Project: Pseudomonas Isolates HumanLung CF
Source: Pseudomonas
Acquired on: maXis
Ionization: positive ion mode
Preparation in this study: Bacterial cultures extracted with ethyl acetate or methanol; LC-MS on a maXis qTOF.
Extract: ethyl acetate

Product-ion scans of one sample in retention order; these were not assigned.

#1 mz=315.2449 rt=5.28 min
- above 25% of base peak: 106.929	123.117	131.960	143.065	169.965	173.032	175.901	198.849	217.128	225.149	226.979	249.973	255.235	260.895	264.115	270.916	272.110	272.162	275.118	277.211	277.893	313.130	313.217

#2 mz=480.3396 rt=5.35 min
- below 25%: 54.025	101.044	125.107	130.042	132.026	149.132	155.011	155.179	156.018	158.025	207.214	216.059	217.060	223.096	254.936	265.251	285.910	300.176	308.297	309.291	341.292	419.252	419.315	441.988	463.301
- above 25% of base peak: 339.289	340.290	462.296

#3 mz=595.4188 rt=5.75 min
- above 25% of base peak: 123.084	135.010	217.067	259.160	313.211	313.873	334.996	337.236	340.293	405.230	449.264	461.820	463.905	509.187	509.296	546.201

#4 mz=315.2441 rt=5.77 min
- above 25% of base peak: 133.050	148.041	171.002	180.980	207.880	208.920	211.079	215.157	216.844	221.001	226.842	230.929	243.064	247.022	254.248	254.949	267.209	276.860	283.886	283.996	295.203	296.075	296.342	299.164	306.382	313.210	313.249

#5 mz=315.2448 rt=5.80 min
- above 25% of base peak: 101.136	105.070	129.053	149.060	156.979	165.904	193.087	196.974	202.083	204.113	218.076	226.270	242.912	247.313	248.830	252.993	254.911	257.146	259.064	275.035	279.229	283.899	293.121	299.156	300.025	313.203

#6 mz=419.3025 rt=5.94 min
- above 25% of base peak: 64.037	113.058	149.020	187.126	188.107	189.077	206.906	216.879	276.983	279.019	284.704	293.176	305.269	318.181	328.722	338.992	357.122	376.277	376.316	391.239	391.849	395.853	402.891	404.289	407.111	409.177	417.164	417.269

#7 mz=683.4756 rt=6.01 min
- above 25% of base peak: 124.857	135.001	171.054	240.240	252.955	289.180	309.977	346.099	349.736	356.011	387.921	411.276	419.181	426.980	453.847	469.993	474.065	479.861	485.364	525.214	544.896	548.879	553.311	556.297	571.001	584.919	598.345	607.400

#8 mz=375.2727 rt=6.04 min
- above 25% of base peak: 65.889	123.117	135.008	139.117	158.965	163.935	170.864	191.897	227.946	232.926	245.062	250.899	277.911	285.924	289.979	293.220	299.202	305.165	310.997	315.020	315.154	315.200	339.263	353.197	371.286	373.189	373.266	373.338

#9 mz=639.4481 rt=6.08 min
- above 25% of base peak: 135.006	143.986	166.091	184.106	227.205	248.205	301.136	332.314	358.929	362.796	363.146	364.188	370.261	389.867	462.346	463.219	500.942	502.934	504.971	513.267	566.890	576.987	590.847	599.073	605.652	636.448	636.724	637.482

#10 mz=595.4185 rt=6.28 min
- above 25% of base peak: 147.125	188.063	190.066	243.118	263.828	293.216	301.198	315.012	332.952	346.894	347.172	355.983	445.068	459.151	499.228	509.261	517.366	525.331	530.208	533.773	547.989	555.287	557.163	565.128	577.603	583.259	586.752	593.267

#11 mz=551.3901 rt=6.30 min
- above 25% of base peak: 148.958	155.069	185.077	242.977	248.099	253.141	254.143	260.147	271.090	275.844	301.141	314.998	318.941	345.037	426.225	445.295	465.238	471.836	480.318	481.090	485.337	486.872	505.856	510.503	519.003	530.781	548.850	549.428

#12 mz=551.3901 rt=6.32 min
- above 25% of base peak: 56.022	156.075	157.102	171.065	177.115	215.019	215.088	230.111	257.107	259.108	271.152	274.138	279.162	282.901	301.153	303.134	386.667	438.836	453.842	471.485	490.778	494.218	508.558	509.999	511.510	519.002	526.814	529.731
